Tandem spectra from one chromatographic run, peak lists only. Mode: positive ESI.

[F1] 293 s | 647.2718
Mass	299.1391	647.2737	327.1348	285.1232	300.1442	441.1749	271.1473	301.1133	337.1070	329.1475
int	999	826	264	199	199	142	135	135	132	129

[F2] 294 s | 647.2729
Mass	299.1374	647.2687	443.1851	271.1490	197.1048	643.9964	225.1049	256.1273	272.1160	299.0978
int	999	964	187	171	152	149	144	144	144	138

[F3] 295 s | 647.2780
Mass	647.2714	299.1386	300.1491	644.0207	172.0750	285.1248	317.0686	162.0936	227.1164	443.1828
int	999	449	274	138	129	127	122	118	109	97

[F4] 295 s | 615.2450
Mass	299.1397	615.2427	271.1461	300.1415	297.1273	255.1060	225.1088	262.1060	581.2511	427.2329
int	999	426	232	195	152	124	100	96	96	80

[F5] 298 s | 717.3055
Mass	299.1425	300.1394	431.1764	586.2834	585.2708	600.8485	271.1469	257.1316	717.3121	585.2104
int	999	266	253	194	172	154	114	101	101	95

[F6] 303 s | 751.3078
Mass	437.1935	438.1956	439.1996	463.0954	347.1264	177.0203	284.0321	311.2946	460.5580	321.8422
int	999	182	121	88	76	63	63	59	59	57

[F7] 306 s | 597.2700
Mass	597.2748	297.1257	311.1367	299.1408	269.1298	341.3042	287.1487	227.1285	506.2016	174.0769
int	999	263	141	79	58	52	48	44	44	42

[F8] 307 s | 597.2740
Mass	597.2706	311.1397	297.1306	209.1110	298.1265	237.1028	309.1523	206.1138	378.1911	435.1795
int	999	136	132	81	66	63	44	39	39	39

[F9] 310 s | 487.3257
Mass	487.3273	162.1096	411.1992	148.9806	418.2549	445.2821	283.1458	357.2651	290.9899	201.0537
int	999	210	153	119	119	94	91	91	88	85

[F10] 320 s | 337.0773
Mass	335.2115	135.0873	220.7811	107.0400	204.8907	299.1087	305.1066	173.0113	331.2209	85.0295
int	999	877	828	755	658	658	658	609	609	585

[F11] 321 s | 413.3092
Mass	133.0654	395.2993	129.0771	281.1371	135.0823	361.0646	131.0742	331.2203	139.0831	156.2016
int	999	263	108	103	100	95	89	89	87	87

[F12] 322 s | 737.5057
Mass	737.5093	680.6422	134.9773	230.9358	725.5847	426.8883	268.0345	479.7617	697.2994	595.6071
int	999	90	86	80	78	72	66	66	66	62

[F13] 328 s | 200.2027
Mass	200.2032	197.0972	88.0762	193.9840	125.0926	176.9749	173.9979	169.0161	111.0763	144.9991
int	999	101	90	71	70	64	57	55	44	33

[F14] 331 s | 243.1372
Mass	243.1380	159.0528	241.2132	223.1388	215.0236	159.0137	174.0983	214.0285	187.0155	226.8923
int	999	92	58	56	52	45	45	45	43	36

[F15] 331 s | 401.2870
Mass	401.2919	399.3123	367.9297	209.0986	307.9443	344.1219	351.9794	357.1490	302.9563	377.9930
int	999	128	120	90	82	82	79	76	74	74

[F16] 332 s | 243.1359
Mass	243.1349	241.0039	209.9596	195.9884	223.0091	178.9972	84.9604	172.9928	109.1057	185.9921
int	999	105	93	81	81	78	75	72	66	66

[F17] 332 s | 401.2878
Mass	401.2899	399.3087	119.0888	314.9108	269.1440	238.0405	262.9554	276.1000	381.1600	389.1842
int	999	117	66	64	58	54	54	54	54	54

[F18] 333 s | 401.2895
Mass	401.2906	133.0629	399.0103	360.0990	97.0667	135.1152	319.1455	284.2394	399.2939	318.0929
int	999	107	88	69	67	63	61	59	59	50

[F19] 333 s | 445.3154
Mass	445.3142	337.8726	285.0374	123.1201	166.0898	313.9736	281.2117	273.9904	267.1027	301.7557
int	999	119	104	91	86	86	83	70	62	62

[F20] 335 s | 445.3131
Mass	445.3149	302.1452	370.0565	405.1884	422.2766	443.2129	341.2040	419.2018	171.0885	268.7154
int	999	86	86	81	81	81	78	75	73	70

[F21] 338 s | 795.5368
Mass	795.5445	793.3445	357.0421	248.9338	155.0960	199.0345	768.3979	123.1176	252.9971	538.5172
int	999	87	66	64	58	57	57	53	53	53

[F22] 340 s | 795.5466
Mass	795.5497	792.5928	578.6025	591.9503	284.9995	539.5319	674.2837	730.9564	749.0725	215.2133
int	999	24	23	23	22	18	18	18	18	17

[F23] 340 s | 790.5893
Mass	790.5989	327.1744	568.8945	514.0629	634.8514	137.0607	744.1837	246.9867	367.2777	400.2692
int	999	803	660	624	624	571	571	535	535	535

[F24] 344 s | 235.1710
Mass	235.1718	179.1105	194.9522	211.1335	203.0887	156.0664	229.0841	217.9279	167.0236	179.0479
int	999	223	69	69	67	56	54	52	47	47

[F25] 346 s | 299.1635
Mass	299.1640	282.2782	159.1285	257.2415	283.1774	185.0831	83.0848	282.1102	297.1893	288.1584
int	999	324	162	128	118	115	111	111	108	95

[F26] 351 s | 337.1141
Mass	144.0942	214.8716	245.0360	198.9967	240.0013	127.0379	123.1208	194.9809	263.9305	261.0548
int	999	937	937	906	906	749	624	624	624	593

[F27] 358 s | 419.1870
Mass	419.1857	321.1437	285.1112	155.0101	265.2509	350.9028	355.0328	365.2327	322.1841	145.1011
int	999	138	82	66	49	49	49	49	48	46

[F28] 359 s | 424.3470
Mass	424.3415	85.0289	422.3269	236.1620	345.1186	136.9316	360.2285	304.6695	382.7569	254.9956
int	999	294	137	80	77	75	71	66	66	61

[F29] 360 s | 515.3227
Mass	515.3206	459.2471	165.1646	477.0677	500.3463	242.2906	480.5269	86.1120	275.2499	513.2938
int	999	47	45	43	42	41	41	39	39	39

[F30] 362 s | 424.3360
Mass	85.0279	321.0830	144.1027	338.1639	210.9798	377.3286	119.0472	179.1446	394.0380	422.3275
int	999	317	290	250	229	223	216	216	196	196

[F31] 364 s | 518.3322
Mass	518.3274	184.0739	459.2500	104.1089	146.9842	468.7130	515.3140	460.2363	157.1070	484.2514
int	999	401	233	176	121	116	112	107	93	90

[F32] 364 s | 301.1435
Mass	301.1440	142.0878	281.1646	234.0802	245.0895	279.8971	162.0663	196.1145	246.0764	171.0196
int	999	80	59	57	51	51	47	47	42	40

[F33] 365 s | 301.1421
Mass	301.1447	290.8042	278.1740	238.2523	240.0924	155.0875	299.0914	282.3149	165.1680	180.1767
int	999	101	96	90	78	70	70	64	58	58

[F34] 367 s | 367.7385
Mass	277.1550	275.1548	257.1470	286.1610	184.0702	180.9570	167.0492	149.0404	313.2042	256.1133
int	999	539	525	399	338	244	202	174	169	164

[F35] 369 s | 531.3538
Mass	531.3519	162.9561	104.1081	164.0042	499.9551	318.1683	133.0549	447.2470	79.0532	331.2274
int	999	144	141	129	113	101	90	84	82	82

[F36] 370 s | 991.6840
Mass	496.3425	184.0735	991.6787	497.3441	104.1074	185.0755	478.3430	460.2549	518.3292	860.4094
int	999	687	652	361	326	86	85	74	64	58

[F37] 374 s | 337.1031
Mass	337.1061	197.9914	170.0505	335.1760	321.2332	313.2787	299.2085	185.0795	292.8976	166.1295
int	999	60	54	54	52	47	45	41	40	38

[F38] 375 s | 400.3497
Mass	85.0360	296.2877	329.6999	341.2656	382.1078	219.2074	283.2625	398.2983	238.1565	311.0589
int	999	738	594	536	463	434	420	420	405	405

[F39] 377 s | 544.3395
Mass	544.3434	146.9787	104.1054	541.3558	344.9451	486.2831	109.0986	121.1030	317.1415	228.9085
int	999	318	152	131	124	124	114	104	104	93

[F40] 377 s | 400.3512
Mass	400.3456	85.0283	398.3304	307.1869	237.2251	232.9889	259.1104	398.2930	290.0988	294.8922
int	999	431	137	121	96	94	80	80	70	70

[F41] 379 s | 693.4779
Mass	693.4824	553.5333	552.5549	550.5761	104.1105	619.3135	319.2173	659.3216	367.2432	471.2549
int	999	132	126	91	79	71	69	67	65	61

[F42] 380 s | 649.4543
Mass	649.4547	258.1076	482.2266	605.5892	414.2498	212.9836	499.0639	219.0208	643.7911	189.1214
int	999	56	53	51	50	45	44	42	41	39

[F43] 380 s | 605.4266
Mass	605.4303	228.0074	603.3270	602.4797	603.3901	545.3505	104.1063	475.2062	577.6069	126.0508
int	999	46	46	42	42	41	38	34	34	33

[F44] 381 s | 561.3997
Mass	561.4042	447.7767	394.8661	478.3275	547.6548	219.9751	419.1093	334.0288	377.0165	209.0845
int	999	28	28	27	26	25	25	24	24	23

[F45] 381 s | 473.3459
Mass	473.3481	206.1077	331.3953	345.2595	281.1542	218.8971	313.2825	390.0734	387.4293	333.8962
int	999	76	64	58	53	48	48	48	47	44

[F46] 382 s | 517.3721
Mass	517.3741	184.0749	104.1083	459.2548	125.0026	515.3549	460.2537	339.2920	305.1354	481.2386
int	999	357	227	181	73	64	51	39	38	38

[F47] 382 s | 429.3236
Mass	429.3221	427.3561	289.6871	134.0615	426.3601	289.1458	255.1301	285.9962	292.9005	313.2034
int	999	114	40	30	29	24	23	23	23	23

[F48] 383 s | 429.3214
Mass	429.3212	427.3582	85.0278	426.3598	389.1703	368.2575	366.9009	83.0856	361.6845	385.0485
int	999	126	66	63	61	58	57	48	48	41

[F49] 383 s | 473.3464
Mass	473.3441	175.1379	291.2292	250.9153	95.0869	295.1593	328.9983	306.1401	438.3042	389.9724
int	999	152	98	90	85	77	75	70	70	67

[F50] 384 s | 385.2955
Mass	385.2939	327.2642	340.6523	177.0186	365.2408	319.1844	353.0224	354.0183	97.1025	263.1201
int	999	68	60	56	48	47	47	45	43	42

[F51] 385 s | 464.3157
Mass	464.3204	310.3136	443.2935	292.3017	173.0250	446.3023	398.3966	133.0882	430.3027	396.8433
int	999	202	151	142	139	127	124	115	106	103

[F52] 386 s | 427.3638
Mass	427.3593	85.0279	95.0944	356.2243	425.3585	198.9743	200.9476	419.0787	257.1489	122.0629
int	999	961	327	327	307	269	269	269	250	231

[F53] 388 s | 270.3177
Mass	270.3187	230.1424	105.0386	235.2200	122.0316	244.0068	102.0920	247.9173	221.0652	135.0094
int	999	128	92	79	72	72	63	56	52	49

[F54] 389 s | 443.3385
Mass	443.3350	398.2826	123.0511	255.8400	107.0736	385.1249	213.1638	421.0115	82.0727	389.2780
int	999	121	101	91	84	84	74	69	64	64

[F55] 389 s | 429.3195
Mass	429.3230	427.3661	226.9248	350.1664	394.2328	346.9741	223.0935	294.8734	203.0305	187.1157
int	999	456	122	112	106	96	87	87	84	74

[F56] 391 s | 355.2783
Mass	355.2828	331.3044	77.0064	121.0311	216.9278	228.9859	288.9269	93.0377	121.0705	238.0880
int	999	180	120	102	99	99	99	87	87	87

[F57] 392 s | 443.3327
Mass	443.3337	441.2275	293.2280	193.9355	86.0969	147.1183	286.8766	441.2614	227.1151	177.0725
int	999	102	96	87	84	78	78	78	75	69

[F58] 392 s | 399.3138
Mass	399.3118	85.0298	288.9441	396.7076	97.0693	144.1055	210.9419	267.8885	339.2185	101.0721
int	999	408	144	100	88	81	81	71	68	64

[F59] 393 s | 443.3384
Mass	443.3379	421.3103	190.1544	348.9839	282.1521	318.1616	412.2652	144.0279	441.3794	274.9741
int	999	101	96	89	79	74	74	67	64	62

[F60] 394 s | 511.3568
Mass	184.0738	104.1078	142.0273	511.3617	369.3480	337.2724	81.0719	370.3588	86.0979	147.1186
int	999	462	432	374	265	215	114	114	92	92

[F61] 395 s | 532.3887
Mass	532.3944	164.0130	136.9296	313.0598	327.3060	473.2766	139.0400	381.2395	407.9700	387.8952
int	999	273	190	179	179	167	162	156	156	151

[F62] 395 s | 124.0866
Mass	124.0879	84.9595
int	999	65

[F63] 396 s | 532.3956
Mass	532.3955	473.2659	164.0105	195.0050	530.1707	453.0273	529.2894	329.3213	325.0716	378.1086
int	999	810	657	522	279	270	252	243	216	216

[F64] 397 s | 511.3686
Mass	184.0746	142.0257	369.3516	104.1083	337.2726	338.2779	147.1157	185.0789	165.1657	175.1555
int	999	538	287	282	185	108	105	91	83	83

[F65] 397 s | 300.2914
Mass	300.2931	283.2623	284.2585	85.1031	282.2843	152.1405	244.2423	147.1206	251.9541	289.1666
int	999	108	90	81	77	66	66	62	53	53

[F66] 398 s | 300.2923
Mass	300.2915	282.2856	83.0889	240.9587	180.1050	85.0657	149.0661	268.8832	184.0705	92.9430
int	999	119	96	91	80	72	72	72	67	65

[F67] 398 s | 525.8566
Mass	525.8630	184.0757	341.3101	342.3060	523.3720	155.0177	508.3041	354.3257	421.2727	174.0272
int	999	628	514	374	371	235	231	176	176	162

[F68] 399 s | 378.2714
Mass	378.2693	192.9841	133.0806	183.2067	329.9910	357.1692	79.0569	161.1328	180.1045	256.0544
int	999	363	258	226	226	218	209	201	201	201

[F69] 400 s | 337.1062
Mass	337.1036	168.8592	183.0956	255.1636	239.0013	301.9397	164.0335	178.0957	249.1196	233.9116
int	999	79	69	65	60	58	51	51	51	39

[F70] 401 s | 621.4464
Mass	619.4420	540.0041	621.4418	287.9503	212.9192	245.9393	351.9643	393.9720	477.9928	413.9785
int	999	165	95	86	63	50	50	50	50	48

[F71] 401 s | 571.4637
Mass	371.2301	571.4665	133.0862	313.2760	89.0569	372.2355	553.4221	104.1068	314.2762	437.9933
int	999	611	607	441	311	230	210	194	178	146

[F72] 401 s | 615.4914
Mass	415.2561	615.4905	327.1759	133.0842	597.4725	264.9977	230.9600	264.2672	197.0478	437.2276
int	999	938	743	597	487	463	426	402	378	366

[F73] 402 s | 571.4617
Mass	371.2263	571.4613	89.0588	133.0877	313.2866	534.1514	552.5340	553.4256	239.2430	221.1470
int	999	364	358	302	270	220	214	201	188	182

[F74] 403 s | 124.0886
Mass	124.0865	83.0500
int	999	66

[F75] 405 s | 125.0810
Mass	84.9617	96.0436
int	999	553

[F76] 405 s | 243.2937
Mass	243.2911	85.0310	133.9851	86.9738	115.0783	224.2156	125.0340	116.9992
int	999	567	365	351	351	297	243	216

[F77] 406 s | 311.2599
Mass	120.0824	294.9139	131.0862	193.1295	298.6712	144.9580	224.0082	250.9425	270.3235	269.0761
int	999	697	603	584	528	490	490	490	490	471

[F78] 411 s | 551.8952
Mass	313.2067	348.0204	214.9460	175.1338	462.2703	215.1464	325.7121	332.2992	516.1434	500.1836
int	999	943	851	684	629	610	592	500	481	462

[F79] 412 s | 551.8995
Mass	99.0827	175.1330	492.0550	461.2764	549.3022	514.9974	121.1074	548.2895	215.1425	317.0802
int	999	827	827	758	689	672	637	568	551	551

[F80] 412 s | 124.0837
Mass	124.0865	99.9470	102.9556
int	999	70	54

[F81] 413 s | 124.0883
Mass	124.0888	97.0729	83.0574
int	999	72	70

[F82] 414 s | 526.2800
Mass	184.0745	524.3788	341.3063	104.1089	354.2994	185.0752	406.7482	465.2370	155.0130	196.8654
int	999	730	467	246	114	111	84	78	65	65

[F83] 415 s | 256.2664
Mass	256.2638	88.0769	109.1054	135.0875	236.1396	116.1125	175.1104	228.9825	231.1292	80.9478
int	999	86	77	66	66	59	59	57	57	52

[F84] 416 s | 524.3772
Mass	524.3726	184.0741	104.1082	341.3077	339.2912	106.0510	342.3096	522.3604	421.2722	199.0290
int	999	870	240	195	66	58	51	51	47	38

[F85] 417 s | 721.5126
Mass	721.5076	313.2799	719.6971	417.2123	95.0926	578.5814	130.0659	104.1041	719.5360	341.2935
int	999	127	118	115	96	96	93	84	84	81

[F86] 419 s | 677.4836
Mass	677.4848	184.0761	536.5460	646.6495	538.5190	539.5218	123.1182	534.5228	493.1278	161.0116
int	999	156	82	62	61	57	48	43	41	38

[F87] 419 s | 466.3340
Mass	466.3274	294.3169	312.3219	295.3232	367.1961	139.1159	292.3027	361.0834	291.1743	450.3404
int	999	226	109	93	73	67	64	62	60	58

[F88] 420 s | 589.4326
Mass	589.4317	167.9826	519.3221	304.1833	396.9008	164.0711	230.0230	378.3254	423.2892	135.0857
int	999	48	42	35	33	30	30	30	30	29

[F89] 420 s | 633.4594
Mass	633.4653	256.0831	264.2722	376.7118	426.4857	117.0570	461.8607	210.9669	219.1760	304.9133
int	999	54	52	47	47	46	46	41	39	39

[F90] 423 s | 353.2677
Mass	353.2678	331.2989	184.0733	149.0996	313.2830	75.0270	158.9676	332.3267	322.0713	85.0966
int	999	123	91	84	84	78	69	56	54	49

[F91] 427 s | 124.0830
Mass	124.0866	82.0666
int	999	50

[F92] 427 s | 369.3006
Mass	369.3041	80.9454	324.3313	129.0605	282.3232	360.2044	331.3281	349.1781	93.0713	367.1805
int	999	143	113	77	75	75	73	73	66	61

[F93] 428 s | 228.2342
Mass	228.2348	90.9758	187.0078	83.0854	135.9460	198.1273	82.9364	186.9597	128.0713	187.0623
int	999	115	78	65	65	63	60	55	48	48

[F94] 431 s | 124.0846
Mass	124.0886	83.0609	90.0224	107.0679
int	999	74	57	40

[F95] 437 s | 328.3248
Mass	328.3211	139.1455	152.0060	194.9610	189.0928	123.0457	326.3984	212.1434	95.0857	202.0938
int	999	78	64	64	62	60	57	55	51	48

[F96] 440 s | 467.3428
Mass	294.3162	392.2942	312.3246	423.2921	313.3302	407.2958	448.3175	447.2430	292.2869	216.9306
int	999	328	302	183	168	168	164	119	108	104

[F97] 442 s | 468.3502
Mass	466.3311	294.3195	312.3274	448.3158	295.3184	155.0120	466.2711	448.2638	80.9742	239.2434
int	999	411	120	112	110	90	86	67	62	58

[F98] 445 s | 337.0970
Mass	99.0841	125.1004	209.1962	90.9766	135.1228	83.0891	195.1231	223.0938	276.1568	101.0602
int	999	714	690	642	642	571	571	571	571	547

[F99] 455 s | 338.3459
Mass	338.3472	321.3236	215.0669	261.2836	282.2823	107.0123	227.1104	253.0699
int	999	301	238	230	214	198	198	135

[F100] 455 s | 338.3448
Mass	90.9768	123.1276	164.9297	95.0872	272.9402	136.1221	271.9722	135.0020	299.2096	308.9011
int	999	926	682	609	585	560	560	536	487	487

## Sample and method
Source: Homo sapiens
Instrument: impact
Study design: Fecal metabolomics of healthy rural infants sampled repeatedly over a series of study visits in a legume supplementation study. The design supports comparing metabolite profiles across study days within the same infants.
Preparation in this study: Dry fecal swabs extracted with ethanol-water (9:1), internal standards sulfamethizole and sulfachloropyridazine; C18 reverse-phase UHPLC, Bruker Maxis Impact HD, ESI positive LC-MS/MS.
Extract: ethanol-water (9:1)
Material: feces
Time: day 6
Method: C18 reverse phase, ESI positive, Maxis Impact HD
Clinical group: healthy
Title: Malawi Legume Study
